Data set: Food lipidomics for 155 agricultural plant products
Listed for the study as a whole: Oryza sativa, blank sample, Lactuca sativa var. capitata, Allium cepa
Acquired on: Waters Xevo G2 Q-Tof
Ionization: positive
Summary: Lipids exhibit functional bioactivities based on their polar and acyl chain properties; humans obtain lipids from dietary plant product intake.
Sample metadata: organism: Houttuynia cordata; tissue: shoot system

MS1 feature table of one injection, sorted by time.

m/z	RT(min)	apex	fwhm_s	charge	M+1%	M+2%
545.517	10.05	4.9e2	2	-	-	-
873.577	10.05	4.8e2	6	-	-	-
740.624	10.05	3.6e2	4	-	-	-
1075.955	10.05	3.1e2	4	-	-	-
1060.943	10.05	2.7e2	4	-	-	-
862.755	10.05	3.1e2	3	-	-	-
392.286	10.06	5.6e2	3	-	-	-
167.034	10.06	4.6e2	3	-	-	-
362.307	10.06	3.6e2	2	-	-	-
885.844	10.06	3.5e2	1	-	-	-
694.692	10.06	3.1e2	2	-	-	-
1134.982	10.06	3.1e2	2	-	-	-
872.580	10.06	1.7e3	6	1	27	-
1038.958	10.06	4.9e2	3	-	-	-
715.636	10.06	4.0e2	4	-	-	-
873.551	10.06	3.3e2	3	-	-	-
541.459	10.06	7.3e2	4	-	-	-
536.436	10.06	5.8e2	6	-	-	-
1036.931	10.06	5.4e2	3	-	-	-
766.660	10.06	4.8e2	2	-	-	-
876.803	10.06	3.2e2	4	-	-	-
920.866	10.06	3.1e2	5	-	-	-
1033.920	10.07	1.5e3	5	-	-	-
188.961	10.07	9.6e2	5	-	-	-
959.884	10.07	6.7e2	5	1	34	-
301.215	10.07	5.1e2	5	-	-	-
986.883	10.07	3.9e2	4	-	-	-
1053.975	10.07	3.9e2	2	-	-	-
279.160	10.07	3.5e2	2	-	-	-
757.641	10.07	3.4e2	1	-	-	-
1051.912	10.07	5.3e2	3	-	-	-
545.509	10.07	3.9e2	3	-	-	-
694.705	10.07	3.2e2	3	-	-	-
139.128	10.08	7.8e2	2	-	-	-
411.400	10.08	6.6e2	2	-	-	-
375.316	10.08	5.5e2	2	-	-	-
397.379	10.08	4.4e2	2	-	-	-
1219.063	10.08	3.8e2	2	-	-	-
542.471	10.08	3.7e2	5	-	-	-
155.120	10.08	3.1e2	17	-	-	-
1049.927	10.08	6.2e2	3	-	-	-
1051.964	10.08	6.1e2	3	-	-	-
375.333	10.08	4.3e2	2	-	-	-
1015.879	10.08	4.0e2	2	-	-	-
715.617	10.08	3.9e2	2	-	-	-
199.175	10.08	3.3e2	4	-	-	-
1039.959	10.08	3.2e2	2	-	-	-
1232.031	10.08	3.0e2	2	-	-	-
984.898	10.09	1.6e3	6	-	-	-
149.025	10.09	1.0e3	20	-	-	-
190.959	10.09	9.9e2	10	-	-	-
171.152	10.09	6.3e2	3	-	-	-
1092.983	10.09	3.4e2	3	-	-	-
1013.953	10.09	3.2e2	2	-	-	-
688.486	10.09	3.1e2	3	-	-	-
714.505	10.09	2.9e2	3	-	-	-
1190.988	10.09	1.4e3	3	-	-	-
1076.967	10.09	5.2e2	3	1	55	-
1178.057	10.09	5.1e2	2	-	-	-
1005.830	10.09	3.9e2	2	-	-	-
207.162	10.09	3.8e2	5	-	-	-
1035.923	10.10	1.9e3	4	-	-	-
391.271	10.10	1.2e3	2	-	-	-
1052.950	10.10	1.1e3	4	-	-	-
279.164	10.10	4.2e2	2	-	-	-
111.086	10.10	3.1e2	2	-	-	-
1012.913	10.10	1.7e3	2	1	34	-
1177.022	10.10	8.0e2	2	-	-	-
1075.980	10.10	7.4e2	1	-	-	-
392.294	10.10	5.7e2	2	-	-	-
128.109	10.10	5.1e2	2	-	-	-
1082.999	10.10	4.3e2	2	-	-	-
908.882	10.10	2.9e2	5	-	-	-
921.867	10.10	2.8e2	2	-	-	-
541.470	10.10	8.3e2	2	-	-	-
1028.959	10.10	5.5e2	2	-	-	-
925.846	10.10	2.8e2	2	-	-	-
536.444	10.11	4.4e2	2	-	-	-
1025.921	10.11	3.7e2	1	-	-	-
824.751	10.11	3.5e2	2	-	-	-
125.107	10.11	3.0e2	4	-	-	-
695.685	10.11	2.8e2	4	-	-	-
417.370	10.11	4.5e2	8	-	-	-
1036.930	10.12	6.7e2	3	-	-	-
1051.949	10.12	5.7e2	2	-	-	-
1055.950	10.12	3.8e2	2	-	-	-
1191.008	10.12	1.8e3	8	-	-	-
985.909	10.12	1.2e3	5	-	-	-
569.500	10.12	4.2e2	3	-	-	-
1194.001	10.12	4.1e2	3	-	-	-
151.126	10.12	3.6e2	5	-	-	-
1058.991	10.13	5.0e2	2	-	-	-
411.396	10.13	4.1e2	2	-	-	-
375.328	10.14	6.9e2	5	-	-	-
158.157	10.14	5.7e2	2	-	-	-
986.899	10.14	4.8e2	3	-	-	-
118.087	10.14	4.2e2	4	-	-	-
188.967	10.14	4.0e2	3	-	-	-
417.383	10.14	2.9e2	2	-	-	-
199.164	10.14	2.8e2	5	-	-	-
1192.016	10.15	1.3e3	8	-	-	-
952.875	10.15	9.2e2	5	1	59	-
1192.999	10.15	5.0e2	2	-	-	-
392.290	10.15	4.3e2	3	-	-	-
955.902	10.15	3.7e2	6	-	-	-
1060.012	10.15	3.5e2	4	-	-	-
1046.898	10.15	3.2e2	4	-	-	-
1000.928	10.16	7.9e2	7	-	-	-
114.092	10.16	5.8e2	5	-	-	-
1001.946	10.16	4.0e2	5	-	-	-
889.801	10.17	1.3e3	5	1	69	55
589.590	10.17	4.5e2	5	-	-	-
947.872	10.17	4.4e2	6	-	-	-
905.796	10.17	2.9e2	6	-	-	-
910.861	10.18	1.6e3	6	1	66	80
890.798	10.18	8.7e2	4	1	82	-
954.894	10.18	7.8e2	3	-	-	-
796.742	10.18	5.5e2	5	-	-	-
1233.026	10.18	5.5e2	5	-	-	-
301.216	10.18	3.8e2	3	-	-	-
888.862	10.18	2.7e2	4	-	-	-
427.379	10.19	5.4e2	6	-	-	-
450.355	10.19	5.1e2	4	-	-	-
905.771	10.19	4.4e2	7	-	-	-
940.894	10.19	3.4e2	5	-	-	-
542.464	10.19	2.8e2	6	-	-	-
876.799	10.20	4.6e2	5	-	-	-
279.153	10.20	2.9e2	3	-	-	-
910.841	10.21	7.4e2	6	-	-	-
1050.907	10.22	1.8e3	4	-	-	-
946.880	10.22	4.9e2	3	-	-	-
149.934	10.23	1.0e3	2	-	-	-
887.850	10.23	1.4e3	5	-	-	-
188.959	10.23	1.1e3	12	-	-	-
913.866	10.23	8.2e2	5	-	-	-
909.864	10.23	7.2e2	3	-	-	-
889.790	10.23	4.9e2	2	-	-	-
972.903	10.24	8.6e2	2	-	-	-
898.838	10.24	5.2e2	6	-	-	-
392.288	10.24	5.0e2	4	-	-	-
1089.938	10.24	1.2e3	8	-	-	-
541.464	10.24	6.3e2	2	-	-	-
739.608	10.24	5.0e2	2	-	-	-
1092.962	10.24	3.4e2	6	-	-	-
1140.779	10.24	3.3e2	6	-	-	-
935.881	10.25	8.2e2	3	-	-	-
1191.032	10.25	7.0e2	4	1	52	-
899.857	10.25	4.9e2	7	-	-	-
1030.978	10.25	3.5e2	3	-	-	-
950.847	10.25	3.0e2	3	-	-	-
872.575	10.25	1.5e3	7	1	29	-
1051.901	10.25	1.1e3	3	-	-	-
129.105	10.25	5.0e2	2	-	-	-
362.307	10.25	3.8e2	4	-	-	-
391.283	10.25	1.8e3	19	-	-	-
129.101	10.25	6.9e2	8	-	-	-
1029.937	10.25	6.6e2	2	-	-	-
887.856	10.25	3.2e2	4	-	-	-
889.801	10.25	2.9e2	2	-	-	-
139.123	10.26	7.0e2	2	-	-	-
908.869	10.26	6.7e2	4	-	-	-
128.106	10.26	6.6e2	6	-	-	-
861.825	10.26	4.4e2	4	-	-	-
1190.998	10.26	3.6e2	2	-	-	-
171.153	10.26	3.3e2	4	-	-	-
542.453	10.26	3.2e2	2	-	-	-
1090.937	10.26	1.4e3	7	-	-	-
747.606	10.26	7.1e2	3	-	-	-
536.443	10.26	5.1e2	5	-	-	-
960.895	10.27	1.7e3	7	1	52	34
149.932	10.27	1.2e3	8	-	-	-
1001.929	10.27	4.5e2	6	-	-	-
338.343	10.27	3.3e2	4	-	-	-
118.087	10.27	3.0e2	4	-	-	-
1028.936	10.27	1.8e3	3	-	-	-
390.345	10.27	7.2e2	2	-	-	-
989.928	10.27	6.8e2	7	1	36	-
936.886	10.27	5.1e2	4	1	29	-
1056.936	10.27	5.1e2	3	-	-	-
409.385	10.27	4.6e2	7	-	-	-
1028.951	10.28	1.7e3	7	1	64	-
541.456	10.28	1.0e3	3	-	-	-
1002.928	10.28	5.4e2	4	-	-	-
1104.009	10.28	5.1e2	6	-	-	-
992.855	10.28	4.8e2	6	-	-	-
199.169	10.28	4.4e2	7	-	-	-
1075.926	10.28	4.3e2	4	-	-	-
1042.963	10.28	4.0e2	2	-	-	-
975.898	10.28	3.5e2	4	-	-	-
1077.937	10.28	2.8e2	6	-	-	-
1027.939	10.29	1.4e3	6	-	-	-
1091.969	10.29	7.1e2	1	1	25	-
1116.998	10.29	5.4e2	2	-	-	-
1015.969	10.29	4.1e2	5	-	-	-
1051.935	10.29	4.1e2	5	-	-	-
1103.985	10.29	3.8e2	6	-	-	-
1091.935	10.29	3.3e2	5	-	-	-
543.475	10.29	3.2e2	3	-	-	-
1057.969	10.30	7.8e2	3	-	-	-
1042.919	10.30	5.3e2	2	-	-	-
1001.896	10.30	4.7e2	3	-	-	-
207.158	10.30	4.5e2	8	-	-	-
362.319	10.30	4.3e2	4	-	-	-
1000.931	10.31	5.5e2	3	-	-	-
872.583	10.31	1.4e3	11	-	-	-
169.134	10.31	9.3e2	14	-	-	-
1058.957	10.31	3.0e2	5	-	-	-
139.126	10.32	5.6e2	3	-	-	-
886.868	10.32	3.6e2	2	-	-	-
887.843	10.33	2.9e2	2	-	-	-
1014.950	10.33	8.0e2	5	-	-	-
183.150	10.33	3.3e2	2	-	-	-
417.378	10.34	9.4e2	6	-	-	-
361.318	10.34	9.2e2	4	-	-	-
962.906	10.34	6.2e2	7	-	-	-
873.585	10.34	4.7e2	1	-	-	-
125.108	10.34	5.8e2	3	-	-	-
392.292	10.34	4.4e2	2	-	-	-
1090.919	10.34	3.4e2	3	-	-	-
931.799	10.34	2.7e2	2	-	-	-
403.357	10.35	5.2e2	1	-	-	-
1192.033	10.35	3.5e2	2	-	-	-
725.648	10.35	4.2e2	2	-	-	-
998.924	10.35	4.2e2	1	-	-	-
1040.939	10.35	4.0e2	2	-	-	-
142.122	10.35	3.6e2	2	-	-	-
834.817	10.36	8.1e2	2	1	59	-
934.896	10.36	5.2e2	5	-	-	-
418.378	10.36	4.3e2	4	-	-	-
1001.916	10.36	3.8e2	3	-	-	-
338.340	10.36	3.3e2	3	-	-	-
1033.857	10.36	5.4e2	3	-	-	-
149.030	10.36	4.6e2	4	-	-	-
390.331	10.36	4.3e2	1	-	-	-
171.140	10.36	3.6e2	4	-	-	-
151.121	10.36	3.2e2	2	-	-	-
1054.962	10.37	2.0e3	7	1	54	-
188.956	10.37	1.0e3	7	-	-	-
860.851	10.37	7.8e2	3	-	-	-
390.348	10.37	5.6e2	5	-	-	-
1053.954	10.38	1.5e3	6	-	-	-
1049.923	10.38	9.3e2	4	-	-	-
1042.960	10.38	5.0e2	6	-	-	-
183.151	10.38	3.7e2	5	-	-	-
940.890	10.38	3.4e2	3	-	-	-
149.021	10.39	4.7e2	4	-	-	-
861.868	10.39	3.3e2	4	-	-	-
219.172	10.39	2.9e2	4	-	-	-
362.311	10.40	1.1e3	6	-	-	-
1017.879	10.40	7.0e2	2	1	98	-
301.217	10.40	6.1e2	10	-	-	-
171.151	10.40	4.8e2	9	-	-	-
1041.982	10.40	4.3e2	3	-	-	-
962.883	10.40	3.5e2	6	-	-	-
861.850	10.40	3.3e2	5	-	-	-
1129.016	10.41	4.0e2	6	1	98	-
1144.036	10.41	4.0e2	3	-	-	-
901.881	10.41	3.4e2	3	-	-	-
1040.954	10.42	7.3e2	4	-	-	-
1207.065	10.42	5.7e2	4	-	-	-
1062.966	10.42	3.9e2	4	-	-	-
829.814	10.42	3.6e2	2	-	-	-
926.885	10.43	4.5e2	2	-	-	-
427.383	10.43	5.2e2	4	1	25	-
1232.088	10.43	5.1e2	1	-	-	-
922.866	10.43	4.1e2	4	-	-	-
903.816	10.43	3.2e2	2	-	-	-
1205.063	10.44	1.1e3	5	-	-	-
939.884	10.44	5.5e2	5	-	-	-
390.335	10.44	3.3e2	3	-	-	-
125.103	10.44	3.0e2	4	-	-	-
114.091	10.44	2.9e2	2	-	-	-
149.024	10.44	1.2e3	13	-	-	-
1016.927	10.44	8.0e2	1	-	-	-
1099.024	10.44	6.0e2	5	-	-	-
961.896	10.44	5.6e2	2	-	-	-
941.909	10.44	5.6e2	3	-	-	-
1129.994	10.44	3.4e2	2	-	-	-
876.817	10.44	3.3e2	3	-	-	-
1082.989	10.45	1.7e3	2	-	-	-
901.857	10.45	5.0e2	1	-	-	-
1050.920	10.45	4.6e2	1	-	-	-
419.386	10.45	3.0e2	3	-	-	-
886.840	10.45	2.4e3	4	-	-	-
940.886	10.45	1.1e3	3	-	-	-
111.093	10.45	9.4e2	4	-	-	-
1048.930	10.45	5.7e2	3	-	-	-
948.896	10.45	3.5e2	4	-	-	-
1125.023	10.45	3.0e2	6	-	-	-
887.828	10.46	1.1e3	3	-	-	-
1098.016	10.46	8.1e2	6	-	-	-
129.103	10.46	5.9e2	5	-	-	-
1125.050	10.46	5.4e2	3	1	58	-
1100.049	10.46	4.9e2	2	-	-	-
904.836	10.46	3.4e2	3	-	-	-
1124.036	10.46	3.4e2	3	-	-	-
1061.971	10.46	3.0e2	3	-	-	-
834.800	10.46	3.0e2	4	-	-	-
912.855	10.47	1.6e3	5	-	-	-
876.793	10.47	3.3e2	3	-	-	-
889.828	10.47	3.1e2	1	-	-	-
1062.918	10.47	5.4e2	3	-	-	-
1061.947	10.47	4.8e2	4	-	-	-
887.846	10.48	1.4e3	4	1	40	-
1220.021	10.48	8.9e2	2	-	-	-
392.290	10.48	4.3e2	6	-	-	-
125.112	10.48	3.1e2	3	-	-	-
536.427	10.48	2.8e2	4	-	-	-
1085.012	10.48	6.4e2	6	1	48	-
151.120	10.48	3.9e2	4	-	-	-
1088.943	10.48	3.4e2	2	-	-	-
155.121	10.49	5.1e2	3	-	-	-
794.710	10.49	2.9e2	3	-	-	-
913.861	10.49	2.0e3	3	-	-	-
418.377	10.49	1.2e3	5	-	-	-
279.155	10.49	7.4e2	2	-	-	-
125.107	10.49	4.2e2	8	-	-	-
1054.982	10.49	3.4e2	2	-	-	-
1084.006	10.49	1.5e3	7	-	-	-
872.576	10.49	1.3e3	4	-	-	-
900.868	10.49	6.0e2	1	-	-	-
889.814	10.49	5.4e2	4	-	-	-
338.343	10.49	3.6e2	8	-	-	-
927.876	10.49	2.8e2	2	-	-	-
361.304	10.50	1.4e3	1	-	-	-
190.961	10.50	6.8e2	2	-	-	-
872.598	10.50	6.7e2	2	-	-	-
1089.955	10.50	3.1e2	6	-	-	-
241.202	10.50	2.8e2	4	-	-	-
1061.946	10.50	6.2e2	5	-	-	-
949.899	10.50	3.0e2	4	-	-	-
1029.949	10.50	2.8e2	3	-	-	-
871.573	10.51	1.9e3	31	-	-	-
1083.988	10.51	1.3e3	2	-	-	-
1084.030	10.51	6.1e2	2	-	-	-
986.931	10.51	5.4e2	3	-	-	-
128.108	10.51	4.4e2	3	-	-	-
1052.995	10.51	3.8e2	4	-	-	-
390.347	10.51	3.0e2	1	-	-	-
1039.938	10.51	1.5e3	5	1	40	-
887.857	10.51	1.3e3	2	-	-	-
167.036	10.51	4.8e2	14	-	-	-
118.088	10.51	3.2e2	3	-	-	-
890.803	10.51	2.8e2	3	1	84	-
170.130	10.52	1.2e3	9	-	-	-
1062.947	10.52	1.0e3	3	1	37	-
914.886	10.52	4.9e2	3	-	-	-
1057.996	10.52	7.7e2	1	-	-	-
1531.252	10.52	2.8e2	2	-	-	-
418.373	10.53	1.6e3	6	-	-	-
912.833	10.53	6.5e2	2	-	-	-
889.796	10.53	6.5e2	3	-	-	-
1012.911	10.53	6.0e2	3	-	-	-
767.653	10.53	3.1e2	1	-	-	-
389.339	10.53	7.8e2	6	-	-	-
948.905	10.53	4.7e2	2	-	-	-
171.149	10.53	4.3e2	4	-	-	-
688.504	10.53	3.4e2	2	-	-	-
129.099	10.53	3.4e2	2	-	-	-
989.921	10.53	3.2e2	1	-	-	-
873.584	10.53	3.0e2	3	-	-	-
1205.040	10.54	6.9e2	3	1	92	-
1260.105	10.54	5.3e2	1	-	-	-
169.131	10.54	6.3e2	2	-	-	-
543.472	10.54	4.8e2	1	-	-	-
569.500	10.54	4.4e2	2	-	-	-
111.095	10.55	6.9e2	3	-	-	-
375.328	10.55	4.0e2	1	-	-	-
207.159	10.55	2.9e2	3	-	-	-
1040.968	10.55	6.2e2	2	-	-	-
1013.930	10.55	5.2e2	2	-	-	-
199.174	10.55	3.1e2	2	-	-	-
889.828	10.56	4.3e2	2	-	-	-
914.868	10.56	3.8e2	3	-	-	-
397.372	10.56	3.2e2	2	-	-	-
1038.942	10.56	1.6e3	5	-	-	-
129.104	10.56	3.5e2	6	-	-	-
1219.040	10.57	2.2e3	6	1	83	45
1261.050	10.57	3.7e2	4	-	-	-
913.895	10.57	3.6e2	2	-	-	-
111.090	10.57	8.4e2	5	-	-	-
183.151	10.57	6.1e2	2	-	-	-
536.438	10.57	4.3e2	3	-	-	-
362.312	10.57	3.0e2	4	-	-	-
390.354	10.57	8.0e2	2	-	-	-
1012.951	10.57	5.3e2	2	-	-	-
569.490	10.57	4.1e2	3	-	-	-
872.553	10.58	1.3e3	2	-	-	-
301.214	10.58	6.0e2	3	-	-	-
1079.955	10.58	4.4e2	5	-	-	-
171.148	10.58	3.8e2	1	-	-	-
137.109	10.58	3.4e2	3	-	-	-
1246.049	10.58	6.2e2	3	-	-	-
690.512	10.58	4.7e2	2	-	-	-
1260.052	10.58	3.6e2	3	-	-	-
397.387	10.59	4.6e2	2	-	-	-
1057.978	10.59	4.3e2	2	-	-	-
128.108	10.59	5.0e2	5	-	-	-
279.162	10.59	3.9e2	2	-	-	-
1220.059	10.60	1.3e3	2	-	-	-
